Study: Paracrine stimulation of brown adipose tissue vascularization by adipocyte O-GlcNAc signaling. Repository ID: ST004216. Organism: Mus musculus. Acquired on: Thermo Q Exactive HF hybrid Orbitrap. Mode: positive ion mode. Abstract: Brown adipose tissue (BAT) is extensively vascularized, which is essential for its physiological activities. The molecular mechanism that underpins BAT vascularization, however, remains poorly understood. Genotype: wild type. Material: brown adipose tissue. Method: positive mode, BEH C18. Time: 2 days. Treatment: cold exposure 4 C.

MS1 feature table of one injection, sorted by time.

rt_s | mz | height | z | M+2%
332 | 119.049 | 5.1e5 | - | -
333 | 224.128 | 3.5e5 | - | -
334 | 103.075 | 1.5e6 | - | -
334 | 125.096 | 5.9e5 | - | -
335 | 185.115 | 9.5e5 | 1 | -
335 | 163.133 | 5.8e5 | 1 | -
336 | 149.961 | 1.4e6 | 1 | -
336 | 188.165 | 4.4e5 | - | -
337 | 220.137 | 3.7e6 | 1 | 4
337 | 143.959 | 1.7e6 | - | -
337 | 197.115 | 1.0e6 | 1 | -
338 | 73.065 | 3.6e6 | - | -
338 | 203.110 | 1.3e6 | 1 | -
339 | 116.986 | 2.5e6 | - | -
340 | 265.070 | 1.8e6 | 1 | -
340 | 262.238 | 8.3e5 | 1 | -
341 | 91.039 | 1.6e6 | - | -
341 | 171.149 | 1.4e6 | 1 | -
341 | 488.765 | 6.6e5 | - | -
341 | 488.514 | 6.6e5 | 2 | -
341 | 125.986 | 4.2e5 | - | -
342 | 181.071 | 2.4e6 | 1 | 7
342 | 189.038 | 2.1e6 | - | -
342 | 149.045 | 9.3e5 | 1 | -
342 | 167.056 | 4.1e5 | - | -
342 | 266.980 | 3.4e5 | - | -
343 | 118.086 | 3.0e6 | - | -
343 | 116.986 | 2.7e6 | - | -
343 | 164.060 | 9.1e5 | - | -
343 | 195.087 | 6.7e5 | 1 | -
343 | 251.008 | 3.9e5 | - | -
343 | 203.053 | 3.3e5 | - | -
343 | 184.082 | 3.7e5 | - | -
344 | 84.960 | 4.0e6 | - | -
344 | 141.959 | 3.9e6 | - | -
344 | 132.958 | 2.8e6 | - | -
344 | 143.959 | 1.8e6 | - | -
344 | 198.149 | 1.2e6 | 1 | -
344 | 220.131 | 7.0e5 | 1 | -
344 | 513.267 | 4.2e5 | 2 | -
345 | 84.960 | 4.2e6 | - | -
345 | 201.112 | 3.0e6 | 1 | -
345 | 223.094 | 2.4e6 | 1 | -
345 | 218.139 | 1.3e6 | 1 | -
345 | 211.094 | 4.1e5 | - | -
346 | 513.518 | 4.7e5 | - | -
347 | 200.165 | 9.1e5 | - | -
347 | 116.986 | 2.6e6 | - | -
347 | 229.141 | 2.3e6 | - | -
347 | 143.959 | 1.7e6 | - | -
347 | 222.147 | 4.1e5 | - | -
348 | 125.986 | 4.1e5 | - | -
349 | 73.065 | 3.5e6 | - | -
349 | 116.986 | 2.7e6 | - | -
350 | 163.039 | 2.1e6 | 1 | -
350 | 217.047 | 8.7e5 | 1 | -
350 | 195.065 | 3.5e5 | - | -
352 | 163.076 | 3.4e6 | 1 | -
352 | 185.058 | 9.0e5 | 1 | -
352 | 169.120 | 8.2e5 | 1 | -
352 | 145.065 | 5.9e5 | - | -
352 | 125.986 | 4.0e5 | - | -
352 | 229.141 | 2.4e6 | - | -
352 | 188.128 | 4.6e5 | - | -
353 | 134.997 | 7.0e5 | - | -
353 | 73.065 | 3.4e6 | - | -
354 | 113.964 | 9.3e5 | - | -
358 | 84.960 | 4.2e6 | - | -
359 | 73.065 | 3.5e6 | - | -
359 | 134.997 | 7.8e5 | - | -
359 | 172.133 | 7.3e5 | 1 | -
359 | 240.157 | 6.3e5 | - | -
359 | 186.149 | 4.9e5 | 1 | -
360 | 73.065 | 3.5e6 | - | -
360 | 143.959 | 1.7e6 | - | -
361 | 125.986 | 4.2e5 | - | -
363 | 175.076 | 6.2e5 | 1 | -
363 | 194.118 | 4.0e5 | - | -
364 | 150.969 | 1.1e6 | 1 | -
364 | 134.997 | 8.0e5 | - | -
365 | 84.960 | 4.3e6 | - | -
366 | 84.960 | 4.6e6 | - | -
366 | 198.149 | 5.9e5 | - | -
367 | 236.168 | 8.7e5 | 1 | -
368 | 141.959 | 3.8e6 | - | -
368 | 161.094 | 1.8e6 | 1 | -
368 | 143.959 | 1.7e6 | - | -
368 | 125.986 | 4.1e5 | - | -
368 | 116.986 | 3.1e6 | - | -
369 | 200.165 | 2.1e6 | 1 | -
369 | 222.147 | 7.0e5 | 1 | -
369 | 254.173 | 5.4e5 | 1 | -
370 | 84.960 | 4.4e6 | - | -
371 | 185.154 | 3.6e5 | - | -
371 | 167.143 | 3.3e5 | - | -
374 | 73.065 | 3.6e6 | - | -
374 | 202.180 | 6.4e5 | 1 | -
375 | 183.099 | 6.2e5 | - | -
375 | 225.043 | 4.5e5 | - | -
375 | 143.107 | 4.2e5 | - | -
375 | 125.096 | 3.6e5 | - | -
376 | 134.997 | 7.6e5 | - | -
377 | 207.136 | 4.9e5 | - | -
377 | 167.143 | 4.5e5 | - | -
377 | 185.154 | 4.0e5 | - | -
377 | 209.117 | 4.0e5 | - | -
377 | 331.217 | 6.5e5 | 1 | -
379 | 84.960 | 4.8e6 | - | -
379 | 141.959 | 3.7e6 | - | -
379 | 143.959 | 1.7e6 | - | -
380 | 219.174 | 3.0e6 | 1 | -
380 | 87.081 | 2.5e6 | - | -
380 | 150.113 | 1.3e6 | - | -
380 | 125.986 | 4.0e5 | - | -
380 | 132.958 | 3.1e6 | - | -
380 | 229.141 | 2.2e6 | - | -
380 | 91.039 | 1.7e6 | - | -
380 | 155.107 | 5.1e5 | - | -
381 | 212.165 | 8.5e5 | - | -
381 | 119.987 | 4.9e5 | - | -
381 | 234.146 | 4.2e5 | - | -
383 | 132.958 | 3.0e6 | - | -
383 | 91.039 | 1.6e6 | - | -
383 | 150.113 | 1.3e6 | - | -
383 | 116.986 | 3.4e6 | - | -
384 | 214.180 | 1.4e6 | 1 | -
384 | 236.162 | 6.5e5 | - | -
384 | 141.959 | 3.5e6 | - | -
384 | 132.958 | 2.9e6 | - | -
384 | 237.110 | 4.5e5 | - | -
384 | 215.128 | 4.1e5 | - | -
384 | 179.107 | 4.0e5 | - | -
386 | 234.058 | 1.7e6 | 1 | 5
387 | 256.040 | 1.6e6 | 1 | 5
387 | 93.057 | 1.1e6 | 1 | -
387 | 125.986 | 4.3e5 | - | -
387 | 251.085 | 3.5e5 | - | -
387 | 218.175 | 3.5e5 | - | -
387 | 209.117 | 2.6e6 | 1 | -
387 | 231.099 | 1.2e6 | 1 | -
387 | 135.081 | 7.3e5 | 1 | -
388 | 91.039 | 1.7e6 | - | -
388 | 117.091 | 1.1e6 | 1 | -
388 | 134.997 | 8.1e5 | - | -
388 | 175.115 | 3.4e5 | - | -
388 | 150.113 | 1.4e6 | - | -
388 | 278.063 | 5.5e5 | - | -
389 | 141.959 | 3.7e6 | - | -
389 | 143.959 | 1.8e6 | - | -
389 | 125.986 | 4.7e5 | - | -
390 | 229.141 | 2.3e6 | - | -
390 | 143.143 | 8.7e5 | - | -
390 | 167.162 | 6.2e5 | - | -
390 | 87.081 | 2.4e6 | - | -
391 | 73.065 | 3.6e6 | - | -
392 | 181.086 | 3.5e5 | - | -
394 | 84.960 | 4.9e6 | - | -
394 | 134.997 | 8.1e5 | - | -
396 | 87.081 | 2.4e6 | - | -
396 | 125.986 | 4.4e5 | - | -
397 | 163.977 | 4.7e6 | - | -
397 | 229.141 | 2.3e6 | - | -
397 | 91.039 | 1.7e6 | - | -
397 | 134.997 | 8.5e5 | - | -
397 | 225.110 | 5.0e5 | - | -
397 | 159.117 | 4.4e5 | - | -
397 | 120.979 | 3.4e5 | - | -
397 | 203.128 | 3.4e5 | - | -
397 | 84.960 | 5.2e6 | - | -
397 | 177.091 | 5.1e5 | - | -
398 | 73.065 | 3.6e6 | - | -
398 | 163.075 | 4.7e5 | - | -
398 | 261.110 | 4.6e5 | - | -
399 | 141.959 | 3.5e6 | - | -
399 | 132.958 | 2.9e6 | - | -
399 | 118.086 | 2.8e6 | - | -
399 | 143.959 | 1.6e6 | - | -
399 | 84.960 | 5.2e6 | - | -
399 | 150.113 | 1.5e6 | - | -
399 | 212.165 | 7.3e5 | - | -
399 | 230.175 | 5.5e5 | - | -
402 | 241.141 | 4.6e5 | - | -
402 | 168.981 | 3.6e5 | - | -
402 | 118.979 | 1.1e6 | - | -
402 | 134.997 | 8.4e5 | - | -
403 | 214.180 | 4.0e6 | 1 | -
403 | 268.188 | 1.2e6 | 1 | -
403 | 236.162 | 1.1e6 | 1 | -
403 | 152.969 | 7.4e5 | - | -
403 | 399.178 | 3.4e5 | 1 | -
403 | 377.196 | 3.3e5 | 1 | -
404 | 73.065 | 3.7e6 | - | -
405 | 163.075 | 3.4e6 | 1 | -
405 | 209.117 | 6.8e5 | 1 | -
405 | 136.954 | 4.5e5 | - | -
405 | 144.138 | 4.0e6 | 1 | -
405 | 132.958 | 2.9e6 | - | -
405 | 229.141 | 2.6e6 | - | -
405 | 87.081 | 2.5e6 | - | -
405 | 143.959 | 1.8e6 | - | -
405 | 166.120 | 4.4e5 | - | -
406 | 149.096 | 3.0e6 | 1 | -
406 | 337.198 | 1.2e6 | 1 | -
406 | 134.959 | 1.2e6 | - | -
406 | 176.985 | 6.1e5 | - | -
406 | 349.237 | 3.3e5 | 1 | -
406 | 248.168 | 3.4e6 | 1 | 5
406 | 107.086 | 1.3e6 | 1 | -
406 | 231.141 | 7.0e5 | - | -
406 | 106.964 | 4.9e5 | - | -
406 | 191.107 | 4.7e5 | - | -
406 | 88.969 | 4.7e5 | - | -
407 | 141.959 | 3.6e6 | - | -
407 | 216.196 | 1.4e6 | 1 | -
407 | 238.178 | 6.2e5 | 1 | -
407 | 91.039 | 1.8e6 | - | -
407 | 166.985 | 9.3e5 | - | -
407 | 290.269 | 7.3e5 | 1 | -
408 | 116.986 | 4.2e6 | - | -
408 | 164.985 | 7.3e5 | - | -
409 | 73.065 | 3.7e6 | - | -
409 | 125.986 | 4.8e5 | - | -
410 | 239.128 | 2.5e6 | 1 | -
410 | 284.185 | 3.8e5 | 1 | -
410 | 229.120 | 3.6e5 | - | -
410 | 171.117 | 3.5e5 | - | -
411 | 127.035 | 6.1e5 | - | -
411 | 257.222 | 4.3e5 | - | -
411 | 691.764 | 4.1e5 | - | -
412 | 91.039 | 1.8e6 | - | -
412 | 202.217 | 6.1e5 | - | -
413 | 84.960 | 5.3e6 | - | -
414 | 99.935 | 4.3e5 | - | -
415 | 228.196 | 7.7e5 | 1 | -
415 | 248.165 | 6.5e5 | 1 | -
415 | 125.986 | 5.0e5 | - | -
415 | 250.178 | 4.0e5 | - | -
415 | 270.146 | 3.4e5 | - | -
416 | 153.127 | 4.0e5 | - | -
416 | 149.023 | 3.6e6 | 1 | -
416 | 245.078 | 2.8e6 | 1 | -
416 | 177.055 | 2.8e6 | 1 | -
416 | 223.097 | 1.8e6 | 1 | -
416 | 239.125 | 4.7e5 | - | -
417 | 347.221 | 1.8e6 | 1 | -
417 | 369.203 | 4.2e5 | - | -
418 | 232.191 | 3.2e6 | 1 | -
418 | 254.173 | 1.5e6 | 1 | -
418 | 184.170 | 5.3e5 | - | -
419 | 131.962 | 1.4e6 | - | -
419 | 199.133 | 4.7e5 | - | -
420 | 181.122 | 6.7e5 | - | -
420 | 221.115 | 3.3e5 | - | -
421 | 244.227 | 5.8e5 | 1 | -
421 | 230.211 | 5.1e5 | 1 | -
422 | 143.959 | 1.8e6 | - | -
422 | 241.120 | 5.7e5 | - | -
422 | 183.117 | 5.5e5 | - | -
422 | 125.986 | 5.3e5 | - | -
422 | 115.037 | 4.0e5 | - | -
423 | 149.972 | 4.2e5 | - | -
423 | 307.096 | 5.2e5 | 1 | -
424 | 134.997 | 9.3e5 | - | -
425 | 73.065 | 3.5e6 | - | -
425 | 150.113 | 1.8e6 | - | -
425 | 161.012 | 1.6e6 | - | -
425 | 102.970 | 4.8e5 | - | -
426 | 180.136 | 1.3e6 | 1 | -
426 | 229.141 | 2.9e6 | - | -
427 | 116.986 | 4.2e6 | - | -
427 | 245.115 | 3.4e6 | 1 | -
427 | 244.191 | 3.1e6 | 1 | -
427 | 240.159 | 2.2e6 | 1 | -
427 | 107.049 | 6.3e5 | - | -
427 | 307.085 | 5.7e5 | - | -
427 | 225.149 | 4.7e5 | - | -
427 | 140.068 | 4.2e5 | - | -
427 | 247.130 | 3.9e5 | - | -
427 | 318.279 | 3.9e5 | 1 | -
428 | 226.180 | 4.8e6 | 1 | -
428 | 141.959 | 3.7e6 | - | -
428 | 266.172 | 2.5e6 | 1 | -
429 | 332.221 | 6.2e5 | 1 | -
429 | 268.154 | 4.2e5 | 1 | -
429 | 118.086 | 2.4e6 | - | -
429 | 132.958 | 2.3e6 | - | -
429 | 195.138 | 3.5e5 | - | -
431 | 274.183 | 1.4e6 | 1 | -
431 | 134.997 | 9.2e5 | - | -
431 | 125.986 | 6.4e5 | - | -
431 | 195.138 | 6.1e5 | - | -
431 | 235.130 | 5.9e5 | - | -
431 | 255.159 | 4.9e5 | - | -
431 | 316.194 | 4.8e5 | - | -
431 | 141.959 | 4.1e6 | - | -
431 | 163.977 | 3.1e6 | - | -
431 | 195.102 | 6.3e5 | - | -
431 | 382.154 | 4.5e5 | - | -
431 | 260.258 | 3.4e5 | - | -
432 | 116.986 | 4.7e6 | - | -
432 | 73.065 | 4.4e6 | - | -
432 | 282.204 | 4.4e6 | 1 | -
432 | 250.178 | 2.8e6 | 1 | -
432 | 143.959 | 2.1e6 | - | -
432 | 134.118 | 1.2e6 | - | -
432 | 211.169 | 4.9e5 | 1 | -
432 | 193.159 | 4.6e5 | 1 | -
432 | 273.254 | 3.9e5 | - | -
432 | 179.107 | 1.3e6 | 1 | -
432 | 253.107 | 8.8e5 | 1 | -
432 | 235.097 | 4.3e5 | - | -
433 | 275.089 | 5.8e5 | 1 | -
434 | 73.065 | 5.3e6 | - | -
434 | 103.075 | 1.9e6 | 1 | -
434 | 199.131 | 1.4e6 | 1 | -
434 | 89.060 | 7.0e5 | - | -
434 | 85.065 | 4.7e5 | - | -
434 | 141.089 | 3.7e5 | - | -
435 | 279.093 | 1.0e6 | 1 | -
435 | 174.128 | 4.9e5 | - | -
435 | 203.107 | 4.3e5 | - | -
436 | 210.149 | 2.5e6 | 1 | -
436 | 274.183 | 2.1e6 | 1 | -
436 | 232.131 | 9.5e5 | 1 | -
436 | 193.122 | 7.9e5 | - | -
436 | 334.236 | 3.4e5 | - | -
437 | 116.986 | 4.1e6 | - | -
437 | 91.039 | 1.8e6 | - | -
437 | 225.149 | 1.6e6 | 1 | -
437 | 247.130 | 4.9e5 | - | -
438 | 134.997 | 9.3e5 | - | -
438 | 376.259 | 7.9e5 | 1 | -
438 | 393.286 | 7.4e5 | 1 | -
438 | 398.241 | 5.1e5 | - | -
440 | 73.065 | 3.7e6 | - | -
440 | 135.080 | 3.4e6 | - | -
440 | 143.959 | 2.2e6 | - | -
440 | 225.196 | 1.6e6 | 1 | -
440 | 140.962 | 1.5e6 | - | -
440 | 125.986 | 8.2e5 | - | -
441 | 91.039 | 1.8e6 | - | -
441 | 121.065 | 3.9e6 | 1 | -
441 | 240.196 | 7.4e5 | - | -
441 | 416.137 | 4.0e5 | - | -
441 | 221.054 | 3.5e5 | 2 | -
441 | 413.641 | 3.5e5 | - | -
442 | 222.073 | 4.4e6 | 2 | -
442 | 73.065 | 3.9e6 | - | -
442 | 795.335 | 3.4e6 | 1 | 14
442 | 425.136 | 3.0e6 | 1 | 7
442 | 136.084 | 2.2e6 | - | -
442 | 406.154 | 2.1e6 | 2 | -
442 | 231.078 | 2.1e6 | 2 | -
442 | 213.067 | 1.7e6 | 2 | -
442 | 472.118 | 1.2e6 | 1 | -
442 | 369.170 | 1.2e6 | 1 | -
442 | 487.105 | 1.2e6 | 1 | 74
442 | 281.102 | 1.1e6 | 1 | -
442 | 489.228 | 1.0e6 | 1 | -
442 | 251.093 | 9.6e5 | 2 | -
442 | 415.140 | 9.2e5 | 2 | -
442 | 414.140 | 8.1e5 | 2 | -
442 | 471.133 | 7.4e5 | 1 | -
442 | 93.070 | 6.9e5 | - | -
442 | 96.794 | 6.8e5 | - | -
442 | 91.054 | 6.5e5 | - | -
442 | 811.309 | 6.0e5 | 1 | -
442 | 222.054 | 5.9e5 | 2 | -
442 | 229.080 | 5.6e5 | 2 | -
442 | 462.249 | 5.4e5 | 1 | -
442 | 476.265 | 5.1e5 | 1 | -
442 | 96.795 | 4.6e5 | - | -
442 | 398.165 | 4.6e5 | 2 | -
442 | 165.076 | 4.6e5 | - | -
442 | 147.065 | 4.6e5 | - | -
442 | 486.109 | 4.5e5 | - | -
442 | 285.133 | 4.2e5 | - | -
442 | 238.086 | 4.2e5 | 2 | -
442 | 455.155 | 4.1e5 | - | -
442 | 231.059 | 3.8e5 | - | -
442 | 393.188 | 3.6e5 | - | -
442 | 101.050 | 3.6e5 | - | -
442 | 486.098 | 3.5e5 | - | -
442 | 116.986 | 4.5e6 | - | -
442 | 242.211 | 3.8e6 | 1 | -
442 | 172.170 | 4.6e5 | - | -
443 | 264.193 | 5.7e5 | 1 | -
443 | 141.959 | 4.3e6 | - | -
443 | 158.154 | 3.7e6 | 1 | -
444 | 253.141 | 4.3e5 | - | -
444 | 231.159 | 3.4e5 | - | -
445 | 143.959 | 2.2e6 | - | -
445 | 183.081 | 6.8e5 | 1 | -
446 | 132.958 | 1.8e6 | - | -
447 | 150.113 | 1.9e6 | - | -
447 | 263.056 | 1.1e6 | 1 | -
447 | 206.154 | 4.2e5 | - | -
447 | 194.118 | 3.5e5 | - | -
448 | 118.086 | 2.4e6 | - | -
448 | 223.064 | 2.9e6 | 1 | -
